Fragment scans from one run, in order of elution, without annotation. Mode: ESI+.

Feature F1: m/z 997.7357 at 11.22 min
133.086 13%, 163.149 5%, 177.118 7%, 245.225 13%, 263.238 23%, 264.241 5%, 307.263 100%, 308.265 18%, 309.277 10%, 904.558 6%, 994.726 7%, 995.237 6%, 995.729 7%, 996.235 5%

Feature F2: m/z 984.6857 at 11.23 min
133.086 15%, 135.118 4%, 177.113 5%, 239.148 5%, 245.226 13%, 263.236 23%, 307.263 100%, 308.267 23%, 309.277 6%, 883.036 5%, 981.713 5%, 982.223 10%, 982.736 5%, 984.681 29%

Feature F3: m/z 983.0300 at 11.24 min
133.086 14%, 177.114 4%, 239.149 4%, 245.225 12%, 263.237 19%, 283.174 4%, 307.263 100%, 308.265 17%, 309.276 8%, 547.391 5%, 882.536 6%, 883.040 7%

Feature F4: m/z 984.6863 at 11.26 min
133.085 11%, 195.126 6%, 245.226 13%, 263.237 21%, 264.239 6%, 307.263 100%, 308.267 21%, 309.278 9%, 882.532 7%, 883.034 8%, 981.713 11%, 982.223 6%, 982.724 7%, 984.682 26%

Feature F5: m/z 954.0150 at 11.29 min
89.060 5%, 109.103 4%, 133.087 11%, 177.112 5%, 245.227 14%, 263.235 18%, 307.263 100%, 308.267 20%, 309.276 8%, 838.505 11%, 839.006 8%, 839.519 5%, 860.524 6%, 861.021 4%

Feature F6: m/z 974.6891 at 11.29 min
89.062 7%, 133.085 13%, 245.227 8%, 263.238 26%, 264.241 5%, 283.176 5%, 307.263 100%, 308.267 22%, 309.277 11%, 970.676 17%, 971.014 14%, 971.352 12%, 971.677 5%, 972.714 8%

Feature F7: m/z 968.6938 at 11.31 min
89.062 5%, 133.087 12%, 147.117 4%, 177.113 6%, 245.226 14%, 263.237 22%, 264.236 5%, 307.264 100%, 308.267 19%, 309.277 7%, 860.527 7%, 861.027 6%, 882.529 4%, 966.000 5%

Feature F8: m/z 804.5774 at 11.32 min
123.115 6%, 133.085 8%, 144.077 7%, 245.229 14%, 263.235 15%, 307.264 100%, 308.267 25%, 309.275 7%, 428.231 9%, 559.347 11%, 699.463 9%, 699.964 9%, 789.445 6%, 804.576 33%

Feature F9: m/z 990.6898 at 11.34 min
111.118 5%, 133.086 15%, 177.114 8%, 239.155 5%, 245.227 14%, 263.238 27%, 264.240 7%, 283.177 5%, 307.263 100%, 308.269 23%, 309.277 6%, 729.407 5%, 831.549 5%, 990.688 33%

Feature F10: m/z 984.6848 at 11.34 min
133.087 7%, 245.228 12%, 263.236 21%, 264.241 5%, 307.263 100%, 308.266 23%, 309.275 9%, 547.389 5%, 882.530 9%, 883.036 6%, 981.724 8%, 982.225 9%, 982.726 11%, 984.681 24%

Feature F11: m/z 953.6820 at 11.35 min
133.085 12%, 149.134 5%, 177.111 8%, 239.150 5%, 245.228 9%, 263.238 22%, 307.263 100%, 308.265 18%, 309.276 8%, 838.503 11%, 839.004 10%, 839.522 6%, 861.019 5%, 951.651 5%

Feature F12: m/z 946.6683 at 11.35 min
133.086 9%, 195.125 4%, 245.227 14%, 246.230 5%, 263.237 24%, 264.241 5%, 283.174 4%, 307.264 100%, 308.265 21%, 309.277 7%, 685.374 9%, 685.884 5%, 816.499 6%, 946.662 32%

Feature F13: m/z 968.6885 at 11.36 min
89.061 4%, 133.086 9%, 177.112 6%, 245.226 14%, 263.237 22%, 264.243 5%, 307.263 100%, 308.267 19%, 309.276 11%, 860.521 12%, 861.029 8%, 882.532 5%

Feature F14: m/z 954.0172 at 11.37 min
133.087 9%, 161.134 4%, 245.225 9%, 263.235 18%, 264.240 6%, 307.263 100%, 308.266 22%, 309.275 9%, 707.389 4%, 838.514 11%, 839.014 7%, 839.513 4%, 860.519 5%, 861.025 4%

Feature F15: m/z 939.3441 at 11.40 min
133.086 11%, 245.225 10%, 263.237 18%, 264.240 5%, 307.262 100%, 308.268 24%, 309.278 6%, 816.496 10%, 817.000 11%, 838.507 7%, 839.001 4%, 936.640 7%, 937.323 4%, 937.679 8%

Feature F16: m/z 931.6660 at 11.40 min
109.103 6%, 133.086 15%, 144.075 5%, 239.150 5%, 245.226 14%, 263.236 25%, 264.239 7%, 307.263 100%, 308.266 20%, 309.276 8%, 663.366 7%, 794.987 5%, 929.187 6%, 931.654 30%

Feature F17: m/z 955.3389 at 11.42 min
133.088 10%, 245.228 15%, 263.239 21%, 307.263 100%, 308.267 24%, 309.276 9%, 838.509 10%, 839.010 13%, 860.523 8%, 951.670 6%, 952.726 10%, 953.226 11%, 953.731 8%, 955.329 36%

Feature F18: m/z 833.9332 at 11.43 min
89.062 4%, 133.087 13%, 245.227 11%, 263.238 12%, 307.263 100%, 308.268 23%, 309.275 6%, 472.755 5%, 581.352 4%, 603.365 7%, 743.494 5%, 743.997 5%, 833.925 38%

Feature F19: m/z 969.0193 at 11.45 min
89.061 5%, 109.099 4%, 123.118 4%, 133.085 13%, 245.225 15%, 263.237 23%, 307.264 100%, 308.267 23%, 309.277 13%, 351.290 5%, 860.519 10%, 861.024 10%, 882.537 5%, 883.037 6%

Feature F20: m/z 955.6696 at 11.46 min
133.086 8%, 245.227 12%, 263.238 24%, 307.264 100%, 308.267 22%, 309.278 9%, 838.506 11%, 839.010 9%, 839.505 8%, 861.529 6%, 952.717 13%, 953.227 17%, 953.737 10%, 955.666 42%

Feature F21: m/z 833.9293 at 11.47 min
89.061 7%, 95.087 7%, 133.085 8%, 177.110 6%, 245.224 9%, 263.239 17%, 307.263 100%, 308.267 29%, 309.280 7%, 472.255 10%, 581.359 12%, 743.982 9%, 745.426 7%, 833.927 39%

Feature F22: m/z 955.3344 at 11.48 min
133.086 18%, 161.130 6%, 245.227 15%, 263.236 23%, 307.264 100%, 308.268 19%, 309.276 6%, 707.393 6%, 838.511 10%, 839.010 10%, 952.715 10%, 953.223 11%, 953.722 9%, 955.330 38%

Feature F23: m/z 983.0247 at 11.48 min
89.062 6%, 95.086 6%, 133.088 16%, 239.148 5%, 245.226 15%, 263.235 24%, 264.243 7%, 307.262 100%, 308.265 25%, 309.274 7%, 831.546 6%, 882.538 8%, 883.033 7%, 905.044 5%

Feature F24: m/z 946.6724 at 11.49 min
89.059 5%, 133.087 13%, 177.112 6%, 245.226 13%, 263.237 24%, 264.239 6%, 307.262 100%, 308.267 21%, 309.276 6%, 351.293 5%, 685.376 5%, 772.983 4%, 816.998 7%, 946.658 29%

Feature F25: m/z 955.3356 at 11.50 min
133.087 9%, 245.228 15%, 263.237 18%, 264.238 6%, 307.263 100%, 308.268 23%, 309.275 7%, 838.506 8%, 839.001 9%, 861.017 6%, 952.728 11%, 953.223 12%, 953.719 5%, 955.331 34%

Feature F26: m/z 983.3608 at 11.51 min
89.061 5%, 109.101 4%, 133.085 12%, 177.114 5%, 245.226 12%, 263.237 20%, 307.263 100%, 308.264 25%, 309.274 11%, 882.528 9%, 883.035 7%, 980.368 5%, 980.669 5%, 981.729 10%

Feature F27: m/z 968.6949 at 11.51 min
123.117 6%, 133.086 12%, 177.112 6%, 245.226 7%, 263.238 18%, 283.175 4%, 307.264 100%, 308.267 19%, 309.275 9%, 481.349 5%, 816.497 5%, 860.520 9%, 861.019 6%, 882.540 6%

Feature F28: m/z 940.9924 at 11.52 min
109.102 5%, 133.085 9%, 177.113 6%, 245.227 9%, 263.237 21%, 307.263 100%, 308.265 19%, 309.273 7%, 816.496 10%, 816.997 11%, 839.008 6%, 937.681 8%, 938.198 8%, 940.992 32%

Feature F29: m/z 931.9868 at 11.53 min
89.058 7%, 133.087 15%, 177.111 9%, 195.123 6%, 245.227 11%, 263.237 26%, 264.242 7%, 307.263 100%, 308.268 24%, 641.363 7%, 663.362 6%, 816.491 6%, 928.886 6%, 931.984 36%

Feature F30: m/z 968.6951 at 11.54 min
123.118 5%, 133.086 11%, 151.149 5%, 195.122 7%, 245.225 15%, 263.238 25%, 283.174 5%, 307.263 100%, 308.266 29%, 309.279 11%, 860.516 7%, 861.026 13%, 861.526 6%, 882.549 6%

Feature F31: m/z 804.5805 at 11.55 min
133.087 15%, 246.232 6%, 263.237 12%, 307.264 100%, 308.267 24%, 309.274 9%, 428.230 11%, 559.347 16%, 569.316 6%, 699.459 18%, 699.969 8%, 705.162 7%, 789.444 11%, 804.576 49%

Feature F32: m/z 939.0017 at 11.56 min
89.061 6%, 133.087 12%, 245.226 11%, 263.238 17%, 264.242 6%, 307.263 100%, 308.266 19%, 309.277 7%, 816.495 7%, 816.992 6%, 817.500 6%, 838.505 6%, 936.997 8%, 937.331 6%

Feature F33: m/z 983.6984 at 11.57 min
89.062 9%, 133.086 14%, 151.149 5%, 177.111 8%, 245.227 19%, 263.238 25%, 283.175 5%, 307.263 100%, 308.266 27%, 309.274 10%, 327.202 5%, 882.524 13%, 883.536 6%, 981.724 11%

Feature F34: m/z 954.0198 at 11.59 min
89.061 7%, 133.089 11%, 177.112 8%, 245.225 13%, 263.237 22%, 307.263 100%, 308.267 20%, 309.275 10%, 838.498 10%, 839.005 8%, 839.503 6%, 860.529 6%, 950.981 5%, 951.991 6%

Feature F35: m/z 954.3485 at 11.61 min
133.085 10%, 245.228 15%, 263.236 21%, 264.241 5%, 307.263 100%, 308.265 19%, 309.275 6%, 707.887 4%, 838.502 8%, 839.005 10%, 839.509 6%, 861.528 4%, 951.652 6%, 952.721 10%

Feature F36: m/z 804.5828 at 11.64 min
89.060 10%, 177.112 8%, 245.224 6%, 263.237 16%, 307.263 100%, 308.264 19%, 428.230 8%, 559.348 13%, 613.353 7%, 699.464 13%, 699.975 11%, 789.445 11%, 790.450 6%, 804.577 71%

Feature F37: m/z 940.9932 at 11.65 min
89.061 6%, 133.085 10%, 195.122 6%, 245.228 16%, 263.238 27%, 307.263 100%, 308.268 22%, 309.278 6%, 685.382 7%, 816.499 13%, 817.001 10%, 937.696 6%, 938.199 9%, 940.991 35%

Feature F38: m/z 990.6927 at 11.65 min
133.086 13%, 167.144 5%, 177.111 9%, 245.228 9%, 263.236 25%, 283.169 5%, 307.263 100%, 308.226 5%, 308.267 25%, 309.277 11%, 547.389 6%, 547.893 5%, 729.912 5%, 990.687 48%

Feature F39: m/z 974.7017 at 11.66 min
109.101 6%, 133.086 19%, 245.226 14%, 263.236 18%, 307.263 100%, 308.266 26%, 309.273 7%, 707.888 6%, 970.332 7%, 970.678 20%, 971.011 22%, 971.352 13%, 971.683 11%, 972.712 6%

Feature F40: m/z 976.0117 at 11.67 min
89.060 8%, 133.088 12%, 177.114 6%, 195.121 6%, 245.228 16%, 263.237 29%, 264.242 6%, 307.264 100%, 308.266 17%, 309.277 6%, 860.521 5%, 861.021 6%, 972.699 6%, 976.010 39%

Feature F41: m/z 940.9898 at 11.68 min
133.085 10%, 177.113 9%, 245.226 15%, 263.237 23%, 307.263 100%, 308.266 19%, 309.277 9%, 685.378 7%, 816.486 11%, 817.004 14%, 839.010 8%, 937.659 8%, 938.197 11%, 940.993 38%

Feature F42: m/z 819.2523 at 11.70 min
245.229 7%, 263.237 13%, 307.263 100%, 308.265 18%, 309.278 15%, 321.243 6%, 450.246 8%, 450.740 7%, 559.342 14%, 581.865 6%, 721.470 14%, 721.977 10%, 722.485 6%, 819.255 54%

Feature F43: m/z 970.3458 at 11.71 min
133.087 10%, 147.115 5%, 245.226 13%, 263.236 20%, 264.241 6%, 307.263 100%, 308.268 17%, 309.276 11%, 707.397 7%, 860.516 13%, 861.028 12%, 861.521 5%, 882.536 5%, 970.341 33%

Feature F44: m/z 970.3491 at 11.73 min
95.085 5%, 133.087 9%, 177.113 7%, 195.123 5%, 245.225 10%, 263.236 21%, 307.263 100%, 308.266 19%, 309.276 9%, 860.515 9%, 861.019 7%, 861.526 7%, 882.538 5%, 970.340 31%

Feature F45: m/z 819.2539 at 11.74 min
133.085 8%, 245.227 13%, 263.237 20%, 307.263 100%, 308.269 37%, 309.276 10%, 450.244 10%, 559.351 17%, 559.844 11%, 581.353 13%, 581.860 7%, 721.477 22%, 721.981 18%, 819.254 73%

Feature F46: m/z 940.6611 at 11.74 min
89.061 7%, 133.088 11%, 245.227 12%, 263.235 19%, 264.240 7%, 307.264 100%, 308.265 24%, 309.273 10%, 663.875 8%, 816.492 13%, 936.981 8%, 937.653 7%, 937.691 10%, 940.655 48%

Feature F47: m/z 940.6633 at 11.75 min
133.088 10%, 177.111 8%, 245.228 11%, 263.238 20%, 307.264 100%, 308.268 23%, 309.274 7%, 663.366 7%, 685.375 7%, 816.497 14%, 816.994 10%, 937.700 7%, 938.196 10%, 940.658 46%

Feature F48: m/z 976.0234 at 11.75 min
89.061 7%, 109.103 6%, 133.088 8%, 151.148 6%, 245.228 12%, 263.237 29%, 264.237 7%, 307.264 100%, 308.267 29%, 309.275 6%, 707.892 5%, 861.019 6%, 973.212 8%, 976.012 34%

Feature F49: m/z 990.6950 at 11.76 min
133.086 12%, 149.132 6%, 195.124 7%, 245.226 13%, 263.238 23%, 264.241 7%, 283.179 5%, 307.263 100%, 308.268 25%, 309.277 6%, 729.412 7%, 882.540 10%, 986.679 6%, 990.685 48%

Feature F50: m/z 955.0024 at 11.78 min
123.115 6%, 133.085 9%, 245.227 18%, 263.236 27%, 264.241 7%, 307.263 100%, 308.266 30%, 838.495 11%, 839.012 19%, 839.506 11%, 860.524 9%, 952.719 12%, 953.227 15%, 955.000 31%

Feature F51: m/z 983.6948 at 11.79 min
95.086 6%, 123.118 5%, 133.086 16%, 177.111 5%, 245.228 7%, 263.236 19%, 264.242 6%, 307.263 100%, 308.268 21%, 309.274 7%, 882.536 8%, 883.036 11%, 883.546 6%, 981.719 13%

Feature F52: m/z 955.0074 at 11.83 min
133.087 11%, 135.118 7%, 245.226 14%, 263.236 18%, 307.264 100%, 308.266 19%, 309.277 7%, 838.503 9%, 839.009 12%, 839.516 6%, 860.528 6%, 952.727 11%, 953.221 16%, 954.998 25%

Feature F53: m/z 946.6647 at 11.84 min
133.087 9%, 179.178 5%, 239.151 5%, 245.226 12%, 246.230 5%, 263.238 19%, 264.242 5%, 307.263 100%, 308.265 25%, 309.274 6%, 663.871 7%, 685.378 7%, 685.882 6%, 946.663 40%

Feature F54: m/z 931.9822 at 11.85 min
109.102 6%, 133.086 17%, 151.112 6%, 245.229 13%, 263.234 20%, 264.244 6%, 307.263 100%, 308.267 23%, 309.281 9%, 663.364 7%, 794.484 7%, 816.995 6%, 865.635 6%, 931.981 46%

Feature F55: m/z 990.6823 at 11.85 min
109.103 7%, 133.086 15%, 137.130 5%, 177.114 7%, 239.149 5%, 245.225 13%, 263.235 24%, 264.240 4%, 283.178 5%, 307.262 100%, 308.266 17%, 309.276 8%, 729.409 7%, 990.684 30%

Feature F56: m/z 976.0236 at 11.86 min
89.060 5%, 133.086 16%, 177.112 5%, 195.118 5%, 245.226 13%, 263.237 33%, 307.263 100%, 308.270 17%, 309.279 6%, 860.516 5%, 972.713 6%, 973.210 12%, 973.714 5%, 976.010 43%

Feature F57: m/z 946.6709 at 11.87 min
95.086 8%, 133.085 9%, 177.112 6%, 245.227 14%, 246.230 5%, 263.237 18%, 307.263 100%, 308.266 18%, 309.275 8%, 663.865 6%, 816.503 9%, 816.999 6%, 817.498 6%, 946.661 59%

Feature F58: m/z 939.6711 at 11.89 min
133.089 9%, 245.228 10%, 263.236 25%, 307.263 100%, 308.266 19%, 309.277 8%, 816.492 7%, 817.003 12%, 817.505 8%, 838.515 8%, 839.012 8%, 936.656 7%, 936.982 7%, 937.684 10%

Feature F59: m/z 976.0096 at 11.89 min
89.060 5%, 133.087 12%, 195.124 6%, 245.226 17%, 263.236 21%, 307.263 100%, 308.265 20%, 309.268 7%, 707.396 5%, 955.330 7%, 972.727 8%, 973.172 8%, 973.222 9%, 976.009 53%

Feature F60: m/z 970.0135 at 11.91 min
95.084 6%, 133.087 13%, 245.227 13%, 263.237 24%, 289.253 5%, 307.264 100%, 308.267 24%, 309.273 8%, 860.525 11%, 861.027 8%, 861.527 7%, 882.526 7%, 883.019 6%, 970.002 45%

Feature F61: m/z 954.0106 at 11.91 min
89.062 5%, 133.087 10%, 245.226 9%, 263.235 20%, 307.264 100%, 308.266 15%, 838.507 11%, 839.007 13%, 860.518 9%, 861.025 7%, 950.704 6%, 951.002 6%, 951.675 8%, 952.216 7%

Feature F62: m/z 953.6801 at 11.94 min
133.088 16%, 177.111 7%, 245.227 14%, 263.237 27%, 307.263 100%, 308.265 19%, 309.272 10%, 838.509 10%, 839.015 12%, 839.515 8%, 860.535 8%, 951.197 6%, 951.317 7%, 951.691 7%

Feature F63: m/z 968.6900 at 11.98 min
133.085 14%, 179.143 7%, 245.226 13%, 263.237 27%, 264.236 6%, 307.264 100%, 308.264 22%, 309.280 9%, 860.528 10%, 861.523 8%, 882.548 9%, 883.039 8%, 965.672 8%, 966.321 6%

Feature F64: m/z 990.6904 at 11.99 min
109.100 5%, 133.089 14%, 161.134 7%, 175.146 5%, 177.111 9%, 245.228 18%, 263.237 18%, 283.262 7%, 307.262 100%, 308.267 19%, 309.274 6%, 327.200 5%, 547.384 5%, 990.686 47%

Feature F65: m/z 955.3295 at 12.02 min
133.086 14%, 177.110 7%, 245.226 13%, 263.235 28%, 307.264 100%, 308.266 21%, 309.278 12%, 838.502 14%, 839.013 14%, 951.704 7%, 952.727 12%, 953.225 13%, 953.728 9%, 955.332 57%

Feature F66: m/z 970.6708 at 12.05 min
133.088 10%, 245.228 14%, 246.233 5%, 263.236 26%, 264.241 5%, 307.263 100%, 308.268 17%, 309.274 6%, 729.413 5%, 860.524 10%, 861.029 11%, 861.526 9%, 882.525 10%, 970.673 29%

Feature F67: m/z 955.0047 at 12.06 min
133.087 12%, 245.228 14%, 263.238 28%, 264.243 6%, 307.264 100%, 308.267 24%, 309.270 8%, 838.514 13%, 839.011 13%, 860.528 7%, 951.676 8%, 952.718 12%, 953.219 12%, 955.000 40%

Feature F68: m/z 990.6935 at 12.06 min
89.058 4%, 109.102 7%, 133.084 9%, 177.113 4%, 245.227 14%, 263.235 15%, 283.175 6%, 307.210 4%, 307.263 100%, 308.266 20%, 309.279 6%, 883.045 6%, 970.029 6%, 990.686 41%

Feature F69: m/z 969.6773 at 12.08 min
89.062 5%, 133.085 9%, 147.118 7%, 177.114 7%, 245.227 14%, 263.237 29%, 307.263 100%, 308.267 22%, 309.275 11%, 860.519 12%, 861.028 9%, 861.521 5%, 966.011 7%, 969.670 33%

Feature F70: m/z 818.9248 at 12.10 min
95.084 6%, 245.229 9%, 263.238 7%, 307.265 100%, 308.264 24%, 309.273 9%, 450.243 13%, 559.353 11%, 581.357 11%, 581.857 6%, 721.476 18%, 721.993 11%, 788.527 6%, 818.918 62%

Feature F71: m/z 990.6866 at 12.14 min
133.085 10%, 149.135 7%, 177.115 5%, 179.143 4%, 188.103 5%, 239.152 6%, 245.224 9%, 263.240 15%, 264.243 6%, 307.263 100%, 308.266 16%, 309.278 8%, 969.666 6%, 990.685 42%

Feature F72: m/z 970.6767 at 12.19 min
95.087 7%, 133.086 17%, 245.226 15%, 263.237 34%, 264.237 7%, 307.263 100%, 308.268 28%, 309.280 14%, 459.344 8%, 860.524 11%, 861.020 15%, 861.526 10%, 883.040 9%, 970.682 49%

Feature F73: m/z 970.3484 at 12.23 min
89.059 6%, 133.085 6%, 245.225 13%, 263.237 21%, 264.237 5%, 283.175 6%, 307.263 100%, 308.266 24%, 309.278 10%, 525.384 7%, 860.526 12%, 861.017 11%, 861.531 11%, 970.348 39%

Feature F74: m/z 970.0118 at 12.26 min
133.088 10%, 163.149 5%, 166.090 5%, 177.111 6%, 239.147 6%, 245.225 11%, 246.225 5%, 263.236 17%, 307.262 100%, 308.267 21%, 309.271 8%, 860.519 13%, 861.025 10%, 970.010 42%

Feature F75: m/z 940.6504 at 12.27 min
133.085 9%, 245.223 8%, 263.236 21%, 307.265 100%, 308.270 23%, 309.279 9%, 685.381 6%, 816.494 8%, 816.993 7%, 937.307 6%, 937.692 6%, 938.195 12%, 938.698 6%, 940.657 47%

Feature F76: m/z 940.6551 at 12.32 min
133.086 11%, 245.227 15%, 263.237 22%, 307.263 100%, 308.265 24%, 816.489 11%, 817.003 14%, 817.500 8%, 936.659 9%, 936.997 10%, 937.688 12%, 938.201 11%, 938.685 11%, 940.658 77%

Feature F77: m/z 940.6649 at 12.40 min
89.059 6%, 133.088 9%, 149.131 6%, 195.122 6%, 245.226 11%, 263.237 23%, 307.263 100%, 308.268 22%, 816.498 10%, 936.644 8%, 937.696 7%, 938.209 6%, 938.689 6%, 940.654 46%

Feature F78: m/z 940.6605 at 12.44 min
133.087 8%, 245.227 14%, 263.237 20%, 264.240 8%, 307.262 100%, 308.269 21%, 816.491 16%, 816.990 11%, 817.498 9%, 839.015 9%, 936.976 7%, 937.691 13%, 938.203 9%, 940.654 55%

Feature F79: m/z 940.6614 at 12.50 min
133.085 10%, 245.225 12%, 263.238 19%, 307.265 100%, 308.268 18%, 309.280 9%, 685.381 8%, 816.486 20%, 816.996 11%, 817.514 9%, 839.002 10%, 937.691 12%, 938.198 10%, 940.657 46%

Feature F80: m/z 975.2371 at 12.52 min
133.086 8%, 177.108 10%, 245.226 8%, 263.239 20%, 307.263 100%, 308.266 19%, 707.904 8%, 860.519 9%, 971.005 9%, 971.348 15%, 971.674 16%, 972.681 10%, 973.237 11%, 975.238 85%

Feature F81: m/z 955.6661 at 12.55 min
89.060 6%, 151.097 6%, 245.229 18%, 263.237 16%, 307.264 100%, 308.268 25%, 309.277 5%, 838.507 14%, 839.005 8%, 839.504 5%, 952.727 10%, 953.220 13%, 953.725 6%, 955.668 37%

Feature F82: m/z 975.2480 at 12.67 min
133.082 8%, 167.145 6%, 263.236 25%, 307.263 100%, 308.267 15%, 309.276 8%, 525.377 9%, 525.879 7%, 971.015 6%, 971.353 8%, 972.021 6%, 972.713 12%, 973.219 7%, 975.238 71%

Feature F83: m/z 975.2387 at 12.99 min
133.087 13%, 245.226 20%, 263.237 30%, 307.263 100%, 308.266 18%, 309.276 10%, 525.380 9%, 707.901 6%, 971.007 9%, 971.332 6%, 971.681 15%, 972.709 11%, 973.228 9%, 975.242 86%

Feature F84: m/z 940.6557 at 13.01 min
177.115 7%, 245.226 10%, 263.237 24%, 264.241 7%, 307.263 100%, 308.265 27%, 663.364 7%, 816.494 11%, 817.001 15%, 838.517 7%, 839.009 6%, 937.670 8%, 938.197 8%, 940.656 46%

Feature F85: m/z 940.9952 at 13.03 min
133.087 11%, 177.114 7%, 245.224 15%, 263.237 21%, 307.264 100%, 308.266 19%, 309.275 6%, 816.492 11%, 816.997 13%, 839.020 6%, 937.697 6%, 938.187 7%, 938.684 8%, 940.988 47%

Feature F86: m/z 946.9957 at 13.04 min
133.089 16%, 161.133 6%, 177.112 8%, 239.148 8%, 245.223 15%, 263.239 31%, 264.235 7%, 307.263 100%, 308.266 25%, 309.272 8%, 816.493 8%, 816.992 9%, 838.511 8%, 946.995 61%

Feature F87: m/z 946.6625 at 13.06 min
133.088 13%, 177.112 9%, 245.225 19%, 263.236 23%, 264.239 7%, 307.263 100%, 308.268 24%, 309.278 7%, 663.371 11%, 685.376 9%, 685.876 7%, 816.487 11%, 817.008 8%, 946.661 64%

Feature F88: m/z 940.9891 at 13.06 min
133.084 10%, 245.227 16%, 263.237 27%, 307.263 100%, 308.268 18%, 309.274 9%, 685.385 8%, 816.497 16%, 816.995 14%, 817.502 7%, 838.498 7%, 839.004 8%, 938.193 9%, 940.991 42%

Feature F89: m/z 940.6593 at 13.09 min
133.087 10%, 245.227 16%, 263.237 23%, 307.263 100%, 308.268 20%, 309.278 7%, 663.364 8%, 685.381 10%, 816.494 16%, 816.998 17%, 817.491 8%, 839.005 8%, 938.202 7%, 940.653 54%

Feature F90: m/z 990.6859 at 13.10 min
133.085 13%, 147.119 5%, 177.112 6%, 245.226 15%, 263.237 21%, 307.263 100%, 308.267 27%, 309.278 8%, 729.403 11%, 729.913 7%, 882.534 9%, 883.032 9%, 883.536 5%, 990.685 65%

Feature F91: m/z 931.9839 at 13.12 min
89.061 11%, 133.086 14%, 245.226 18%, 263.239 27%, 307.262 100%, 308.267 18%, 309.278 6%, 641.357 8%, 641.856 10%, 663.364 14%, 663.869 8%, 794.482 15%, 794.982 8%, 931.982 59%

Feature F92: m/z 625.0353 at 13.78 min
477.989 4%, 540.006 11%, 622.029 100%, 623.031 17%

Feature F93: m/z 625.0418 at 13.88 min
477.989 4%, 540.006 11%, 558.017 4%, 622.029 100%, 623.032 17%

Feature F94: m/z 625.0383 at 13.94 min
477.989 4%, 540.006 11%, 622.029 100%, 623.032 17%

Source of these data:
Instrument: maXis
Sample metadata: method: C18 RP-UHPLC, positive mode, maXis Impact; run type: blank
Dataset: GFOP - Food - Plate8 normalLQ
Repository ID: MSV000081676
